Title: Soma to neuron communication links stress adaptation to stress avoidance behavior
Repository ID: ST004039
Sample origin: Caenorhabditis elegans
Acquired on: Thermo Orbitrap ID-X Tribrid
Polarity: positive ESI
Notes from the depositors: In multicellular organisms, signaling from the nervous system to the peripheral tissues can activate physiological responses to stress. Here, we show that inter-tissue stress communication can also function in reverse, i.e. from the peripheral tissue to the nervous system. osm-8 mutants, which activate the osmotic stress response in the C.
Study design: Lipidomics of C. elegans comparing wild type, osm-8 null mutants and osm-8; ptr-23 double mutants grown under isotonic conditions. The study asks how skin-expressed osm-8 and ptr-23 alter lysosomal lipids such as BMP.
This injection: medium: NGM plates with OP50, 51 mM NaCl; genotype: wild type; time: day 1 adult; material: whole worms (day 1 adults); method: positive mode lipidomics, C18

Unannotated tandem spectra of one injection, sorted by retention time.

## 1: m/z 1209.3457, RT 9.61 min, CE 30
184.073; 100
645.483; 14
146.982; 13
524.318; 10
828.552; 9
911.945; 7
623.512; 7
281.050; 7
585.773; 7
806.568; 7
198.088; 7
251.771; 6

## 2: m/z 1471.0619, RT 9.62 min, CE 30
184.073; 100
783.575; 5
782.561; 5

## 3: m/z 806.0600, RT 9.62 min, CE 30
184.073; 100

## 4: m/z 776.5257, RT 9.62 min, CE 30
636.511; 100
146.983; 47
387.278; 43
116.072; 39
319.838; 34

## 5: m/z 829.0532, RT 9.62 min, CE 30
645.485; 100
146.982; 69
646.489; 47
769.478; 24
770.480; 13
623.502; 10
339.288; 7
184.073; 6
624.505; 5

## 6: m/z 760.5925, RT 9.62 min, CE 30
184.074; 100
571.551; 91
341.306; 70
185.077; 55
186.077; 52
96.105; 39
254.278; 37
145.081; 34

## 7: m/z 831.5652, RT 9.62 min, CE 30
184.073; 100
146.982; 15
647.494; 12
648.494; 10
831.563; 5
772.494; 4
104.108; 4
771.490; 4

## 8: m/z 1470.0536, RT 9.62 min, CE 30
184.073; 100
782.566; 8
933.712; 6
433.235; 5

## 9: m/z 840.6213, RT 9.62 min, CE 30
184.073; 100
782.569; 6

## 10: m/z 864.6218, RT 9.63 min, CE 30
184.073; 100
806.559; 7

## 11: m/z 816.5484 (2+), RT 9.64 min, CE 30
633.485; 100
757.478; 56
816.549; 49
611.507; 26
184.074; 17
645.486; 7
634.498; 7
633.615; 6
758.476; 5

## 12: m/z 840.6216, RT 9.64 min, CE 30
184.073; 100
185.078; 11
783.571; 7

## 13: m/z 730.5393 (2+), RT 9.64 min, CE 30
184.073; 100
779.006; 7
882.861; 6
276.636; 6
199.293; 6
202.118; 5

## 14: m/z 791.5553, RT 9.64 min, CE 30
184.073; 100
575.503; 14
146.982; 13
623.494; 10
146.125; 8

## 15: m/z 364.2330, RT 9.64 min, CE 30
251.935; 100
133.026; 97
52.175; 92
186.767; 92
152.345; 86
151.112; 86
66.737; 86
64.482; 86

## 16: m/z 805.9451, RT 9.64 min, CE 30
184.073; 100

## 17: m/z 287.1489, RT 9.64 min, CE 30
62.032; 100
75.604; 98
85.297; 90
77.472; 86
148.960; 85
232.487; 77

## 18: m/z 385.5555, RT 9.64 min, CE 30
97.065; 100
109.065; 53
105.918; 33

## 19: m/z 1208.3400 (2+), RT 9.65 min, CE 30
184.073; 100
645.487; 22
769.480; 17
502.334; 15
804.557; 14
2105.841; 14
806.576; 13
292.889; 11

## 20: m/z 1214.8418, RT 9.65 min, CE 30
184.072; 100
645.487; 29
579.958; 18

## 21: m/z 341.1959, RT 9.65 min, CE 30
335.781; 100
79.820; 73
175.720; 68
120.677; 67
83.195; 66
86.342; 65
93.400; 65

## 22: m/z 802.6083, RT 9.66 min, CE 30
184.073; 100
619.471; 10
146.982; 5

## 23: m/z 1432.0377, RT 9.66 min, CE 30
184.073; 100
341.718; 9
328.884; 8
281.901; 8

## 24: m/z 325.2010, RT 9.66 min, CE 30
155.999; 100
83.297; 96
84.269; 95
64.020; 89

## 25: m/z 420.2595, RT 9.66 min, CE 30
152.137; 100
232.858; 94
397.885; 83

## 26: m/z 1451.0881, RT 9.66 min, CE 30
184.073; 100
185.076; 6

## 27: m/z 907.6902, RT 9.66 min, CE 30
680.725; 100
184.129; 92
510.719; 86
97.939; 75

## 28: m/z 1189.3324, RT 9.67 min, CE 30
184.074; 100
146.981; 40
820.277; 23
184.840; 22

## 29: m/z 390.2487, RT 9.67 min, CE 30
149.023; 100
52.479; 26
60.729; 22
251.306; 21
126.534; 21

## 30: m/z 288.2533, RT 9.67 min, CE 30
106.086; 100
88.075; 64
282.812; 38
173.982; 38
222.202; 37

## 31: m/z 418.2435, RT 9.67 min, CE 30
113.675; 100
347.891; 94
69.514; 91

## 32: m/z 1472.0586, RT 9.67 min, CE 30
184.073; 100
487.551; 12
1162.569; 12
263.399; 11

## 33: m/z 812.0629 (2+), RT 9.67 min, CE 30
184.073; 100
186.078; 16
185.076; 14
341.305; 11
502.326; 10
984.943; 10
472.410; 8
161.889; 8

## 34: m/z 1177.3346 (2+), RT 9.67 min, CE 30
184.073; 100
1181.412; 13
569.412; 12
324.905; 12
239.257; 11

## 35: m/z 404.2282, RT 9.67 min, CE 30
165.834; 100
149.677; 89
61.798; 85
121.125; 74
392.556; 68

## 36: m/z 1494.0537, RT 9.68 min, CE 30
184.073; 100
1021.082; 9
281.929; 9
1414.587; 9
394.288; 8

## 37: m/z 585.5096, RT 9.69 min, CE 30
113.060; 100
93.070; 48
173.081; 45
275.794; 35
85.953; 34
170.928; 33
95.086; 32
348.984; 29

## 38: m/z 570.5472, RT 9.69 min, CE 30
570.547; 100
133.086; 23
95.085; 21
81.070; 17
89.060; 15
83.085; 15
85.101; 13
71.086; 13
225.223; 12
69.070; 12
121.101; 10
67.054; 10
97.101; 9
111.116; 9
391.226; 7
162.034; 7
229.140; 6
121.939; 6

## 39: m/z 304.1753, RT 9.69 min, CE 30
213.146; 100
55.935; 88
146.631; 87
162.318; 87
70.820; 81
55.920; 80

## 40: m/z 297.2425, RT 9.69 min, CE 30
91.209; 100
190.350; 92

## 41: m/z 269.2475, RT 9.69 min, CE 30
95.086; 100

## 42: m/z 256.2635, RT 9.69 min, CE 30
256.264; 100
88.021; 26
87.085; 24
87.956; 22
251.202; 22
125.148; 21
105.122; 20

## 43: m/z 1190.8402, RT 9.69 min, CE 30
184.073; 100
1179.753; 24
796.433; 23
460.886; 23
574.288; 21
211.937; 18
131.942; 18
171.850; 18

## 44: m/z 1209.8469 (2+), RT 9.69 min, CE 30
184.073; 100
1070.679; 54
186.553; 48
294.605; 41

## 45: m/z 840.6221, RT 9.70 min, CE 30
184.073; 100
185.079; 29
397.228; 20
409.720; 20
677.622; 19
609.643; 18
102.981; 18

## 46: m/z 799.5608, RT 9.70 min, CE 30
184.073; 100
185.077; 22
186.078; 21
146.982; 11
86.096; 10
502.329; 8
187.825; 7
109.147; 7
580.462; 6

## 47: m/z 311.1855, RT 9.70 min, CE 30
109.101; 100
167.237; 91
152.567; 81
70.005; 77
58.858; 76

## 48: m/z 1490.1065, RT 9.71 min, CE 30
184.073; 100
185.077; 21
186.078; 10
184.052; 5
747.572; 4

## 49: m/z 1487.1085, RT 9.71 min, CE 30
184.073; 100
744.554; 10

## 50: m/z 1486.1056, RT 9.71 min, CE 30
184.073; 100
744.542; 5

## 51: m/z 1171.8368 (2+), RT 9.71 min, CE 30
184.073; 100
430.561; 17
542.339; 16
